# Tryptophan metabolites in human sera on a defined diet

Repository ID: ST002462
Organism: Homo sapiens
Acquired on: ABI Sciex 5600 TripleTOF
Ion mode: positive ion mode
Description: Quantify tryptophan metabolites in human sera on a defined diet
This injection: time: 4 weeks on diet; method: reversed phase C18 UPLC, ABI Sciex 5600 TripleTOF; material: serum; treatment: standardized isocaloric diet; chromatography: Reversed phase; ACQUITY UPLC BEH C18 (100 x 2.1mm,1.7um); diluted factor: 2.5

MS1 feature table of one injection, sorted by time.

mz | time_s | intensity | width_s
236.192 | 391 | 4.5e2 | 39
153.105 | 391 | 2.9e2 | 21
158.132 | 391 | 1.8e2 | 14
212.151 | 391 | 1.8e2 | 11
465.499 | 391 | 1.4e2 | 18
317.193 | 391 | 1.0e2 | 25
342.134 | 391 | 8.0e1 | 18
200.149 | 391 | 7.1e1 | 21
98.068 | 391 | 7.1e1 | 37
157.099 | 391 | 6.3e1 | 21
171.013 | 393 | 4.2e2 | 11
124.050 | 393 | 4.8e1 | 14
285.163 | 396 | 4.6e2 | 12
134.083 | 396 | 1.0e2 | 34
91.513 | 396 | 9.4e1 | 28
125.108 | 398 | 2.6e2 | 14
195.085 | 398 | 1.1e2 | 28
154.102 | 398 | 9.5e1 | 28
225.982 | 398 | 7.8e1 | 14
358.238 | 398 | 7.7e1 | 14
191.090 | 398 | 7.0e1 | 14
421.289 | 400 | 3.0e2 | 16
212.147 | 400 | 2.5e2 | 11
154.137 | 400 | 1.1e2 | 18
171.096 | 400 | 9.9e1 | 53
135.128 | 400 | 9.6e1 | 18
171.163 | 400 | 8.8e1 | 14
177.072 | 400 | 6.9e1 | 32
109.110 | 403 | 6.3e2 | 9
173.095 | 403 | 3.4e2 | 48
193.104 | 403 | 3.2e2 | 16
300.181 | 405 | 9.9e2 | 18
226.040 | 405 | 9.6e2 | 9
330.112 | 405 | 7.6e2 | 7
146.073 | 405 | 7.2e2 | 7
137.072 | 405 | 5.4e2 | 11
154.041 | 405 | 4.7e2 | 9
97.974 | 405 | 4.4e2 | 21
260.062 | 405 | 3.7e2 | 9
126.975 | 405 | 3.6e2 | 80
327.114 | 405 | 3.6e2 | 9
215.045 | 405 | 3.3e2 | 18
325.258 | 405 | 3.1e2 | 11
140.012 | 405 | 2.3e2 | 11
171.051 | 405 | 2.2e2 | 9
161.026 | 405 | 1.8e2 | 14
261.158 | 405 | 1.6e2 | 18
113.069 | 405 | 1.4e2 | 14
265.133 | 405 | 1.3e2 | 39
112.006 | 405 | 1.1e2 | 9
281.166 | 405 | 1.1e2 | 18
180.087 | 405 | 1.0e2 | 16
152.083 | 405 | 7.2e1 | 11
83.055 | 405 | 6.7e1 | 41
155.019 | 405 | 6.3e1 | 28
82.019 | 405 | 5.9e1 | 53
347.243 | 407 | 8.1e2 | 16
183.120 | 407 | 6.1e2 | 14
244.181 | 407 | 3.9e2 | 11
208.151 | 407 | 3.2e2 | 11
225.134 | 407 | 2.6e2 | 23
169.139 | 407 | 1.4e2 | 18
115.097 | 407 | 7.0e1 | 21
137.999 | 407 | 6.9e1 | 14
155.121 | 410 | 9.8e2 | 9
137.108 | 410 | 3.1e2 | 16
218.993 | 410 | 2.8e2 | 7
371.354 | 410 | 2.4e2 | 23
163.090 | 410 | 2.2e2 | 18
271.181 | 410 | 2.1e2 | 14
151.090 | 410 | 2.1e2 | 16
186.167 | 410 | 2.1e2 | 18
123.064 | 410 | 1.9e2 | 16
279.194 | 410 | 1.9e2 | 14
141.000 | 410 | 1.9e2 | 23
172.114 | 410 | 1.4e2 | 11
138.066 | 410 | 1.4e2 | 9
239.263 | 410 | 1.3e2 | 7
235.194 | 410 | 1.2e2 | 113
188.088 | 410 | 1.2e2 | 12
167.086 | 410 | 1.2e2 | 18
211.123 | 410 | 1.2e2 | 14
135.957 | 410 | 1.1e2 | 51
172.009 | 410 | 1.1e2 | 21
158.096 | 410 | 9.8e1 | 32
191.125 | 410 | 9.8e1 | 25
127.086 | 410 | 9.5e1 | 71
85.947 | 410 | 9.2e1 | 39
200.096 | 410 | 9.0e1 | 18
116.080 | 410 | 7.6e1 | 32
167.124 | 412 | 9.5e2 | 11
93.077 | 412 | 2.4e2 | 9
79.060 | 412 | 9.7e1 | 21
111.126 | 412 | 8.7e1 | 18
136.123 | 412 | 7.7e1 | 51
87.949 | 412 | 7.2e1 | 64
267.150 | 414 | 4.7e2 | 11
272.215 | 414 | 2.5e2 | 12
249.136 | 414 | 2.4e2 | 16
141.081 | 414 | 2.4e2 | 23
119.096 | 414 | 2.0e2 | 23
138.989 | 414 | 1.8e2 | 11
305.189 | 414 | 1.5e2 | 16
143.048 | 414 | 1.3e2 | 39
110.018 | 414 | 1.2e2 | 28
355.149 | 414 | 9.3e1 | 9
114.981 | 416 | 2.5e2 | 55
243.146 | 416 | 9.6e1 | 14
258.914 | 416 | 8.3e1 | 41
212.150 | 416 | 6.9e1 | 16
102.021 | 416 | 6.9e1 | 71
118.948 | 416 | 5.0e1 | 23
274.198 | 419 | 3.0e2 | 14
251.211 | 419 | 2.4e2 | 16
97.962 | 419 | 2.2e2 | 18
251.152 | 419 | 2.1e2 | 25
193.103 | 419 | 2.0e2 | 11
355.109 | 419 | 1.9e2 | 14
234.118 | 419 | 1.8e2 | 16
167.933 | 419 | 1.7e2 | 12
110.969 | 419 | 1.6e2 | 37
169.136 | 419 | 1.5e2 | 16
393.346 | 419 | 9.3e1 | 14
108.970 | 419 | 8.5e1 | 11
310.236 | 421 | 8.8e2 | 7
128.982 | 421 | 1.7e2 | 76
207.123 | 421 | 1.3e2 | 44
203.074 | 421 | 1.3e2 | 46
70.996 | 421 | 9.8e1 | 74
96.052 | 421 | 6.3e1 | 37
75.950 | 421 | 3.8e1 | 23
235.119 | 423 | 2.1e2 | 14
147.129 | 423 | 1.8e2 | 18
465.500 | 423 | 1.7e2 | 23
165.107 | 423 | 1.6e2 | 51
225.281 | 423 | 1.4e2 | 46
170.135 | 423 | 1.4e2 | 46
152.085 | 423 | 1.0e2 | 14
153.142 | 426 | 1.0e3 | 7
135.129 | 426 | 3.9e2 | 7
307.272 | 426 | 1.5e2 | 14
102.099 | 426 | 1.2e2 | 90
104.079 | 426 | 5.1e1 | 32
124.976 | 428 | 1.0e3 | 41
89.946 | 428 | 9.6e2 | 46
98.969 | 428 | 9.3e2 | 39
149.037 | 428 | 6.7e2 | 16
229.164 | 428 | 6.6e2 | 14
113.972 | 428 | 5.6e2 | 18
242.202 | 428 | 5.5e2 | 16
241.130 | 428 | 5.5e2 | 11
94.972 | 428 | 5.5e2 | 9
141.971 | 428 | 5.2e2 | 44
186.975 | 428 | 4.9e2 | 53
235.017 | 428 | 4.6e2 | 9
187.080 | 428 | 4.1e2 | 11
351.193 | 428 | 4.1e2 | 14
120.091 | 428 | 3.9e2 | 23
140.082 | 428 | 3.9e2 | 14
241.278 | 428 | 3.8e2 | 14
142.101 | 428 | 3.6e2 | 14
237.135 | 428 | 3.2e2 | 14
386.319 | 428 | 2.7e2 | 11
90.953 | 428 | 2.6e2 | 9
99.976 | 428 | 2.6e2 | 44
123.090 | 428 | 2.4e2 | 9
122.975 | 428 | 2.3e2 | 28
86.065 | 428 | 2.2e2 | 9
114.100 | 428 | 2.1e2 | 117
135.092 | 428 | 2.1e2 | 11
100.084 | 428 | 1.9e2 | 18
186.002 | 428 | 1.9e2 | 23
222.172 | 428 | 1.6e2 | 18
172.994 | 428 | 1.6e2 | 16
218.949 | 428 | 1.6e2 | 11
265.170 | 428 | 1.6e2 | 16
186.238 | 428 | 1.5e2 | 16
115.950 | 428 | 1.5e2 | 18
110.069 | 428 | 1.4e2 | 87
157.099 | 428 | 1.4e2 | 18
99.956 | 428 | 1.4e2 | 32
123.127 | 428 | 1.2e2 | 41
101.067 | 428 | 1.1e2 | 18
178.139 | 428 | 1.1e2 | 14
319.164 | 430 | 1.0e3 | 16
198.169 | 430 | 4.6e2 | 18
195.156 | 430 | 8.3e1 | 21
279.187 | 430 | 8.0e1 | 21
74.065 | 430 | 6.4e1 | 37
124.050 | 430 | 4.8e1 | 23
117.944 | 433 | 1.0e3 | 41
115.974 | 433 | 7.8e2 | 16
186.076 | 433 | 7.8e2 | 92
252.184 | 433 | 7.7e2 | 14
352.352 | 433 | 7.7e2 | 25
217.128 | 433 | 7.6e2 | 16
391.330 | 433 | 6.4e2 | 14
195.932 | 433 | 4.9e2 | 21
117.969 | 433 | 3.9e2 | 14
302.134 | 433 | 3.6e2 | 11
